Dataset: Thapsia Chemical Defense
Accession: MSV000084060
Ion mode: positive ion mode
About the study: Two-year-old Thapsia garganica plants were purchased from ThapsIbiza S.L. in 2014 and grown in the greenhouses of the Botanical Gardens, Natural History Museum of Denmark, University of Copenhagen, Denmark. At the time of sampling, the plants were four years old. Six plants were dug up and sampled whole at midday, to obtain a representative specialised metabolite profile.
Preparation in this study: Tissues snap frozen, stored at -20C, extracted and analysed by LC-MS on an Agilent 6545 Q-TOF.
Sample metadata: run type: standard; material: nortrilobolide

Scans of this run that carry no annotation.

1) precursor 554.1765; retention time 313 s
223.0638 18
297.0819 6
355.0701 16
371.1012 100
372.1019 6

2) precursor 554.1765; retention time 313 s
73.0467 9
207.0323 6
223.0636 43
266.9994 11
281.0512 19
297.0826 5
355.0700 100
356.0710 7
371.1014 32

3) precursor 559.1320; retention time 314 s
69.0686 5
74.0468 11
75.0426 16
132.0044 5
176.0307 4
187.0278 3
207.0303 4
210.0279 9
211.0318 5
224.0670 4
226.0631 7
227.0571 3
259.1665 4
267.9990 11
268.9973 13
283.0472 3
284.0463 10
285.0456 6
345.0231 5
358.0643 3
532.7887 4
559.1324 100

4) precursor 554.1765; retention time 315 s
73.0458 8
223.0637 35
266.9988 11
281.0513 21
297.0816 6
355.0699 100
356.0703 6
371.1017 35

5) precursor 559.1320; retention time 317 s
72.0878 95
121.8542 15
133.1591 17
221.1575 60
250.0894 100
250.1617 5
250.1886 5

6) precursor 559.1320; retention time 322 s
74.0494 71
74.0812 4
75.0441 73
75.0675 9
83.0460 31
155.8525 5
205.0398 100
205.1133 5
222.7986 32
284.0474 40
351.2117 26
419.2720 19
556.2592 34
559.1244 64

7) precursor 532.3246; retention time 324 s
236.1977 5
319.1150 72
532.3232 100

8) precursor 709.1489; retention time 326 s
134.9838 1
346.1726 1
357.0687 1
597.4834 2
709.1489 100

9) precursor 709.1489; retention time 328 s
134.9810 1
575.5040 1
597.4854 2
709.1475 100

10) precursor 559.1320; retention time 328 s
75.0420 26
75.0629 5
96.9181 28
266.0203 77
266.0831 4
270.2770 95
339.1431 14
513.3909 8
559.1309 100

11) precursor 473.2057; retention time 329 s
179.0011 15
193.0161 52
194.0170 4
207.0316 5
223.0620 12
235.0626 10
251.0951 6
253.0196 10
267.0355 6
281.0518 22
307.1578 100

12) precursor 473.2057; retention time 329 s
73.0460 5
121.0134 13
179.0008 63
193.0165 100
207.0331 19
253.0195 4
265.0196 10
267.0341 8
281.0508 15

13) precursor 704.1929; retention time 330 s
46.0657 5
147.0656 5
149.0457 7
205.0697 5
223.0637 85
225.0430 5
266.9991 5
281.0514 52
282.0508 4
297.0809 11
299.0632 7
341.0220 4
355.0698 100
356.0706 9
371.1007 66
429.0880 77
430.0924 9
445.1251 14
575.5024 48

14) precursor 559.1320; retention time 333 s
559.1296 39
559.1786 3
559.3730 100
559.5189 24
559.6036 3

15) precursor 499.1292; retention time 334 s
45.0136 8
45.0347 100
45.0673 13
58.0634 99
73.0449 30
75.0502 9
88.0735 62
90.9767 71
147.0630 32
167.9550 7
179.0282 24
209.0694 6
240.0757 87
328.9751 30
379.8411 15
499.1293 47

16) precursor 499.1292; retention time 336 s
73.0464 35
74.0424 20
76.0450 18
149.0603 14
150.0616 30
179.9760 61
209.0271 82
210.0325 61
238.0793 39
238.1696 18
238.8696 7
240.0725 81
240.2067 33
242.0754 52
242.1091 8
267.0225 54
285.0458 67
345.0106 44
346.0100 12
425.1074 44
495.5881 14
499.1239 100

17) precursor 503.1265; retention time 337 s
57.9187 18
147.0630 57
364.3524 13
415.2262 100

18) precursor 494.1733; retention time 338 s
73.0466 18
147.0649 10
163.0602 13
207.0309 6
223.0635 27
237.0794 66
238.0795 4
281.0507 20
341.0177 100
342.0174 9
355.0694 16
429.0887 45
445.1201 4

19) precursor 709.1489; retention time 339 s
186.2220 2
200.8633 1
597.4820 2
610.0151 1
690.4163 1
704.9528 1
705.4301 1
705.4931 1
709.1492 100

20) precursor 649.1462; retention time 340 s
283.0533 1
487.0638 1
502.5197 1
511.7960 1
615.3671 1
631.3342 1
644.8994 1
649.1462 100

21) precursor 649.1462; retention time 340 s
240.7908 8
240.8176 2
258.9003 6
336.1362 5
340.3290 49
343.0125 28
490.1253 5
574.8797 3
607.2958 48
645.1955 16
645.8975 40
649.1434 100

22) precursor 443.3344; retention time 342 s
395.4963 30
443.3354 100

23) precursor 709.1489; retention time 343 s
55.0188 1
113.0704 1
134.9787 2
537.4070 1
594.4572 1
597.4865 2
704.6299 1
704.7208 1
705.4108 1
706.9609 1
709.1480 100

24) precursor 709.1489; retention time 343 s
134.9825 5
135.1170 1
178.8766 1
224.0665 1
263.2390 2
307.0978 2
418.0388 1
448.2573 2
575.5040 3
597.4848 16
598.4813 1
705.2158 1
709.1478 100

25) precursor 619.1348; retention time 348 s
59.0585 1
507.3998 2
615.4068 1
615.6558 1
619.1352 100

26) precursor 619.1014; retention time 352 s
67.0550 2
161.1317 2
223.1295 2
250.1795 2
343.0110 1
507.4032 1
601.2678 1
615.2239 1
615.3749 1
619.0995 100

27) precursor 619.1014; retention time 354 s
88.0745 1
245.9877 1
294.2430 1
383.2370 1
507.4072 2
568.0805 1
575.2200 1
575.2480 1
616.5284 1
619.0985 100

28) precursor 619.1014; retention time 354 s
57.0328 7
187.2204 1
205.0477 14
205.1004 1
252.9243 1
263.0921 6
377.3141 3
466.7408 1
551.3544 1
569.3582 1
573.3660 1
616.4436 2
619.0975 100

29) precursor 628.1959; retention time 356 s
73.0464 10
149.0451 6
223.0638 32
266.9989 10
281.0513 15
297.0814 13
341.0168 15
355.0703 100
356.0704 8
371.1011 72
372.1014 5
429.0886 23
445.1191 9

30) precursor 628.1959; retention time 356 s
73.0466 100
73.0890 4
147.0647 10
149.0446 7
207.0322 35
223.0636 25
266.9991 75
281.0514 47
341.0171 22
355.0695 33

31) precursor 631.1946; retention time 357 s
223.0640 36
224.0646 25
225.0615 17
226.0618 12
281.0512 13
282.0518 10
283.0503 16
297.0833 10
343.0178 17
344.0145 14
355.0702 32
356.0705 74
357.0695 88
358.0688 100
371.1017 33
372.1021 46
373.1002 63
374.1013 58
430.0896 13
431.0880 15
432.0881 29
448.1205 17

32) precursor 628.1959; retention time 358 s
73.0468 7
223.0641 29
266.9995 7
281.0515 15
297.0829 11
341.0184 12
355.0705 100
356.0703 7
371.1016 71
429.0890 21
445.1194 12

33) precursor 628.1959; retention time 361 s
73.0467 100
147.0653 11
207.0326 33
223.0643 22
265.0182 4
266.9991 78
268.0000 5
281.0511 67
282.0491 5
324.9845 10
341.0177 18
355.0693 25
356.0701 6

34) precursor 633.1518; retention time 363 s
74.0482 49
74.0956 2
75.0424 12
90.9760 6
283.9952 3
306.2787 10
587.1245 12
629.0765 4
630.4951 7
633.1510 100

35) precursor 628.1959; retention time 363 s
73.0455 13
207.0324 6
223.0623 31
267.0022 5
281.0512 23
297.0802 17
341.0182 31
355.0692 100
356.0691 4
371.1008 62
415.2542 6
429.0880 34
431.0631 4
445.1227 6
503.1021 7
519.1388 7

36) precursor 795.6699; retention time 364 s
409.3291 100
410.3274 5

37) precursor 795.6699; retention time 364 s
409.3288 100
410.3320 7

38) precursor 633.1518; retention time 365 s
134.9802 6
242.2855 16
284.0545 10
284.0735 4
284.1036 1
286.0401 10
286.0962 1
362.2496 3
437.9713 4
475.1831 3
630.9082 6
633.1501 100

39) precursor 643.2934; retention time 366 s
164.9289 11
164.9544 2
170.0283 18
170.0956 1
172.9860 5
187.1518 3
235.0503 7
235.0817 1
237.0728 3
244.7641 2
323.7058 2
375.9109 3
387.2124 4
531.3843 14
643.2917 100

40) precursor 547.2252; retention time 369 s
223.0636 76
233.1387 27
267.0000 6
267.0335 7
281.0524 5
297.0818 15
307.1573 100
308.1563 5
309.0803 5
323.1013 5
355.0707 39
365.1440 4
371.1020 58
381.1769 54
455.1960 10

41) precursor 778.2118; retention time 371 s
45.0164 10
73.0466 24
89.0592 4
147.0681 7
149.0449 18
158.0807 9
207.0294 9
223.0632 32
266.9990 39
281.0509 62
285.8154 7
341.0181 49
341.7852 5
354.9072 6
355.0712 100
356.0727 9
402.2649 9
415.0369 9
429.0878 17
430.0831 5
460.9503 8
580.7845 6

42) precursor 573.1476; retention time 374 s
73.0480 13
75.0420 10
212.0408 4
239.0829 3
270.9881 21
283.0535 27
283.0876 4
285.0440 27
289.1370 9
309.8862 6
469.3113 9
499.3743 15
515.5851 7
573.1464 100

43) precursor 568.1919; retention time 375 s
163.0605 5
223.0636 11
237.0794 18
281.0514 39
297.0837 11
355.0697 18
371.1017 100
372.0999 7
445.1227 6
503.1086 30
519.1392 65
520.1409 9

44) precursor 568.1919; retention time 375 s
73.0464 14
147.0646 15
207.0315 4
221.0833 5
223.0636 30
237.0795 57
266.9992 14
281.0517 79
282.0512 5
297.0835 12
326.9648 5
341.0177 12
355.0712 100
356.0718 5
371.1024 39
415.0369 19
429.0891 7
503.1079 14

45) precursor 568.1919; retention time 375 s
73.0465 100
147.0650 37
163.0611 5
207.0325 48
207.0671 11
221.0833 5
223.0638 20
237.0797 90
238.0809 5
265.0207 8
266.9995 52
281.0516 96
282.0537 5
326.9664 15
355.0710 10

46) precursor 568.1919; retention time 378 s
73.0461 79
147.0653 27
163.0598 5
207.0319 45
207.0651 8
221.0821 6
223.0627 11
237.0790 68
265.0203 11
266.9995 55
281.0513 100
326.9674 14
341.0178 12
355.0714 15

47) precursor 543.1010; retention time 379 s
67.0006 3
70.0576 5
152.8732 4
515.2438 14
515.3188 1
540.9330 3
543.0971 100

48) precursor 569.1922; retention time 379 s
60.0440 41
73.0465 100
74.0454 35
87.0419 18
147.0643 13
149.0469 10
163.0604 45
177.1052 10
186.2189 20
207.0296 57
223.0589 10
237.0786 87
237.1582 8
237.2008 5
237.2314 8
238.0772 23
238.0914 7
266.0225 30
268.0002 15
281.0511 58
282.0500 52
328.9630 16

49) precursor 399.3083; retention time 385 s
44.9462 100
146.8489 61
366.1339 30

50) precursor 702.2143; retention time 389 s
73.0465 7
149.0441 4
223.0638 34
266.9986 5
281.0511 26
297.0829 30
341.0195 27
355.0705 87
356.0724 7
371.1019 100
372.1014 7
429.0901 82
430.0890 6
445.1205 43
503.1098 4

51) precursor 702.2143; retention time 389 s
73.0466 100
147.0660 20
149.0444 5
207.0325 22
223.0639 30
266.9993 67
281.0513 63
324.9862 8
341.0186 62
342.0175 6
355.0707 54
356.0698 4

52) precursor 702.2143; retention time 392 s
207.0304 5
223.0630 41
281.0506 12
297.0813 21
341.0188 27
355.0700 81
356.0703 8
371.1006 100
372.0984 6
415.0375 5
429.0885 66
445.1203 35
446.1223 6

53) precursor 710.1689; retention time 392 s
134.9812 4
376.4207 1
477.6683 1
540.0378 1
575.4996 2
597.4784 8
598.4897 2
598.7864 1
657.1292 1
705.6866 1
706.0709 1
706.5653 1
710.1701 100

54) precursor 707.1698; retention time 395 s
101.0693 3
201.2446 1
237.1007 1
358.0798 2
372.8824 1
374.1074 1
375.1016 1
445.1149 1
577.5180 1
595.4698 2
704.6915 1
707.1702 100

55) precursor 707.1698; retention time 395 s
81.0693 3
134.9810 4
135.1143 7
147.0668 3
268.9890 6
284.0453 4
284.0948 1
292.9131 1
329.9626 5
345.0180 8
360.0692 2
360.1938 1
575.0125 1
617.1222 1
707.1699 100

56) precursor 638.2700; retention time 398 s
73.0446 5
179.0015 9
193.0161 5
223.0645 51
266.9972 6
281.0505 23
297.0843 13
307.1579 71
309.0800 7
323.0970 12
355.0692 100
356.0706 13
371.1008 76
372.1042 12
381.1787 10
382.1797 5
383.1024 6
397.1201 6
398.1117 4
429.0871 5
439.1636 23
455.1965 37

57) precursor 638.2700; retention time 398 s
45.0139 4
73.0467 100
101.0768 4
115.0942 6
147.0642 4
179.0009 19
193.0162 78
207.0332 23
223.0636 33
251.0964 5
252.9874 4
253.0200 19
265.0211 8
266.9994 81
267.0349 18
281.0527 36
282.0498 5
307.1584 27
309.0841 5
327.0389 9
341.0179 5
355.0703 26

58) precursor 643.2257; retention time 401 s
45.0330 45
45.0572 2
90.0622 7
181.0061 16
181.0307 2
191.1953 4
618.7432 5
643.2265 100

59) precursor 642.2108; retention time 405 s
223.0647 12
237.0796 24
281.0511 11
297.0825 17
341.0189 7
355.0697 82
371.1011 100
372.1017 7
429.0881 10
445.1201 33
577.1257 9
593.1607 29
607.1753 6
642.2111 36

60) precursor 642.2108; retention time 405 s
73.0468 100
73.0709 5
147.0652 16
207.0318 15
221.0848 5
223.0643 9
237.0801 65
266.9988 59
281.0500 21
282.0496 5
341.0181 15
355.0710 22

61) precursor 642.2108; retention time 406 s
221.0853 4
223.0619 15
237.0777 32
266.9995 7
281.0511 12
297.0821 5
341.0181 6
355.0706 100
356.0711 10
371.1026 48
429.0884 16
445.1197 14

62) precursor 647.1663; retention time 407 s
101.0706 86
101.0930 7
101.1087 6
223.0808 49
223.1494 4
241.1606 24
268.9956 21
269.9954 58
270.0295 4
284.0488 34
559.4008 9
624.4261 71
624.5184 4
647.1611 100

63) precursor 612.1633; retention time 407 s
223.0639 6
281.0521 24
297.0822 100
299.0609 20
355.0695 50
371.1012 19
373.0815 14
595.1381 27
596.1348 5
612.1644 55
